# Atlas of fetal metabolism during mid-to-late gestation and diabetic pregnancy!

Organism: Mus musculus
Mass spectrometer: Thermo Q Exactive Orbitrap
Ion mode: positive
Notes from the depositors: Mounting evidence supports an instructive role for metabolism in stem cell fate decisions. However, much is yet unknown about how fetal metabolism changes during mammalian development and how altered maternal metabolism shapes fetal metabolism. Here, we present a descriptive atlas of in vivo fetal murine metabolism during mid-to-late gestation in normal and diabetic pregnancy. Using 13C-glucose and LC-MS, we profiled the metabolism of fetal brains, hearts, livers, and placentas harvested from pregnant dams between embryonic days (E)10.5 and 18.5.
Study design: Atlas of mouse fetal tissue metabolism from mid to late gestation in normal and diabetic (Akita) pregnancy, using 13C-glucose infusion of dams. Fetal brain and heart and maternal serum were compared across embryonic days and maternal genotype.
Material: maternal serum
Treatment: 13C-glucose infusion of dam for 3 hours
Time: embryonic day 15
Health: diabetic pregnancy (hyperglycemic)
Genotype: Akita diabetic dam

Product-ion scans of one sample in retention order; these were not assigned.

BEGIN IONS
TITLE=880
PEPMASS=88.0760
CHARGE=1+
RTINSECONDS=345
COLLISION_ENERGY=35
52.577 127
53.618 124
72.081 999
82.424 130
END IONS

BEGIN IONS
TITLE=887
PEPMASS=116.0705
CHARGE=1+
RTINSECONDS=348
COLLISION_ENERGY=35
70.066 999
116.071 449
END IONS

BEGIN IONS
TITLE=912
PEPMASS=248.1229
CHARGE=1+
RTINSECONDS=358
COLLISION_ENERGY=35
70.066 175
116.071 999
END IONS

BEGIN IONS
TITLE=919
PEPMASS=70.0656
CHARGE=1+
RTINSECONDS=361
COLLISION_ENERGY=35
68.050 16
70.066 999
END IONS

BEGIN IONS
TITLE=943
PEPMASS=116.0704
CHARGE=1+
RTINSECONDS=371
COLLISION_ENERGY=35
70.066 999
116.071 448
END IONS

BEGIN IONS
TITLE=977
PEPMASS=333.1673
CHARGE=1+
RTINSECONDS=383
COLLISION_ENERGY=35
212.094 999
END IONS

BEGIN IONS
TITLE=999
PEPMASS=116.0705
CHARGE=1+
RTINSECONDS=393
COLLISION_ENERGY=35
70.066 999
116.071 508
END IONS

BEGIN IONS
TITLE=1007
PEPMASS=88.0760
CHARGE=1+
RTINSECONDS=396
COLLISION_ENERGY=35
55.455 177
55.464 158
72.081 999
74.446 201
74.972 187
77.834 205
END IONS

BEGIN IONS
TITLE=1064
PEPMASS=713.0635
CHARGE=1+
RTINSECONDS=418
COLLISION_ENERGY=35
71.037 64
73.035 22
88.064 84
90.061 33
177.043 809
179.040 999
181.037 202
230.046 22
232.043 33
283.049 75
285.046 182
287.043 100
338.049 39
340.046 32
END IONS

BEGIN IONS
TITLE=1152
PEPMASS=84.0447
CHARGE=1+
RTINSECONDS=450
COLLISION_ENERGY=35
56.050 144
84.045 999
END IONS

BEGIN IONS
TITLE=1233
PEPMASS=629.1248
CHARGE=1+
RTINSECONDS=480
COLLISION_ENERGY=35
72.081 20
141.102 38
229.066 25
255.046 48
271.077 56
273.056 22
287.071 21
289.087 75
297.057 26
315.066 999
391.067 23
412.103 53
424.105 50
442.123 35
456.093 77
470.109 32
474.104 24
486.104 25
514.099 165
527.131 31
539.131 30
629.125 209
END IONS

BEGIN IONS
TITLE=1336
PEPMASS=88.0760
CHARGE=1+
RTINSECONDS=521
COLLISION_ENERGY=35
50.987 143
55.055 217
72.078 189
72.081 999
END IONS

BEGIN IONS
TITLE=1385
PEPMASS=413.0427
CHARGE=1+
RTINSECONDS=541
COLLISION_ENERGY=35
183.098 23
185.078 39
201.108 39
227.088 51
229.066 68
243.083 21
245.097 41
255.045 115
261.093 52
271.077 129
273.056 56
287.070 64
289.087 162
297.056 64
315.066 999
END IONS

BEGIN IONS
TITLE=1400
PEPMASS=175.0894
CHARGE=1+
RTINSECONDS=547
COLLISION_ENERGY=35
62.985 395
70.066 502
88.022 592
102.055 598
102.908 477
113.071 840
122.952 474
131.036 543
133.934 469
156.896 460
159.076 999
END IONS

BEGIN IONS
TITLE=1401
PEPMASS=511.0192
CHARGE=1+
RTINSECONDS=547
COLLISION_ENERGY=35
229.066 23
255.046 34
271.076 44
289.087 70
315.066 999
END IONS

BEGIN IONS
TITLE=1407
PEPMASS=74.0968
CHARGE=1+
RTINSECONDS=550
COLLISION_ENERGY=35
74.061 47
74.097 999
74.112 17
END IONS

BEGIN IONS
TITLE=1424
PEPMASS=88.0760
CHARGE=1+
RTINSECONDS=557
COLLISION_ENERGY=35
52.974 117
55.656 117
70.066 144
72.081 999
END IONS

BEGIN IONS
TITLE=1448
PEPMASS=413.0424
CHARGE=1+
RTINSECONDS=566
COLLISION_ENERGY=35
183.097 22
185.077 40
201.108 32
227.088 49
229.067 105
243.082 28
245.098 54
255.045 114
261.092 50
271.076 166
273.055 57
287.071 59
289.087 189
297.057 51
315.066 999
END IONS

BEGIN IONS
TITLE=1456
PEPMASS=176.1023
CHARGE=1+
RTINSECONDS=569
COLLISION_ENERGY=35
68.986 321
113.071 810
131.090 544
140.178 369
149.123 387
159.077 999
END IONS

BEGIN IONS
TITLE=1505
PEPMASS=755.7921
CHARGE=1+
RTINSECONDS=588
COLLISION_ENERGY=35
77.112 698
82.923 750
86.097 999
92.057 704
189.860 721
374.204 832
382.219 751
444.969 756
END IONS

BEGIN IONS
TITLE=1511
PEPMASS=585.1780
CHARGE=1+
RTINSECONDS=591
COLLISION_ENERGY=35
114.055 25
132.065 265
160.060 999
247.092 35
293.097 99
END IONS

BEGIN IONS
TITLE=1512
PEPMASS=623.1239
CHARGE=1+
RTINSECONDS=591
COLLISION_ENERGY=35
125.107 23
199.075 55
200.022 21
201.055 21
217.086 59
225.054 200
231.065 35
243.065 534
245.045 40
261.075 259
269.044 192
271.024 22
287.054 999
289.033 34
305.065 860
328.083 26
331.044 799
347.111 22
349.054 79
END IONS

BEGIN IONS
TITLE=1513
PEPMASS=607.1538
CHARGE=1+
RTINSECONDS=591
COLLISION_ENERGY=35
160.060 63
227.088 35
229.068 35
255.046 63
271.078 61
273.058 22
287.072 22
289.087 77
297.058 35
315.067 999
END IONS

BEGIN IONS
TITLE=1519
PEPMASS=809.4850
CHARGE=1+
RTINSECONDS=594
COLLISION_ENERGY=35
122.990 696
138.053 669
483.941 866
532.935 842
584.066 770
601.415 781
640.960 849
660.990 922
667.779 999
END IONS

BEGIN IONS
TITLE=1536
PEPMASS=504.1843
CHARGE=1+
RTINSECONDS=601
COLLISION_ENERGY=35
212.094 999
END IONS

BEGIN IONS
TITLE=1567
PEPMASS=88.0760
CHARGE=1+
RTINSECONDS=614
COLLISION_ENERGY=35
72.081 999
END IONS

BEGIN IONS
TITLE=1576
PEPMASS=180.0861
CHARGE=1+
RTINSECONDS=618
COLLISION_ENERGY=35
51.842 646
53.355 887
57.805 746
65.885 751
88.734 881
93.320 880
134.804 887
134.816 999
155.734 912
END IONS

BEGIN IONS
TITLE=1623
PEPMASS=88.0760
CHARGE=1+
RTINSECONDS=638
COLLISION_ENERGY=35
56.960 239
57.970 205
60.170 211
72.081 999
END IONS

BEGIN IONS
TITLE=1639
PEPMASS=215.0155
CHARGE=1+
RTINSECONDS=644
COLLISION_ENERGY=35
50.949 42
53.921 44
65.097 42
69.960 43
156.015 50
215.016 999
END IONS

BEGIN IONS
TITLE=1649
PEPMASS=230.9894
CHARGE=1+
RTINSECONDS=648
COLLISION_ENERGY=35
66.900 436
74.917 421
106.092 434
107.018 447
141.000 900
158.027 999
END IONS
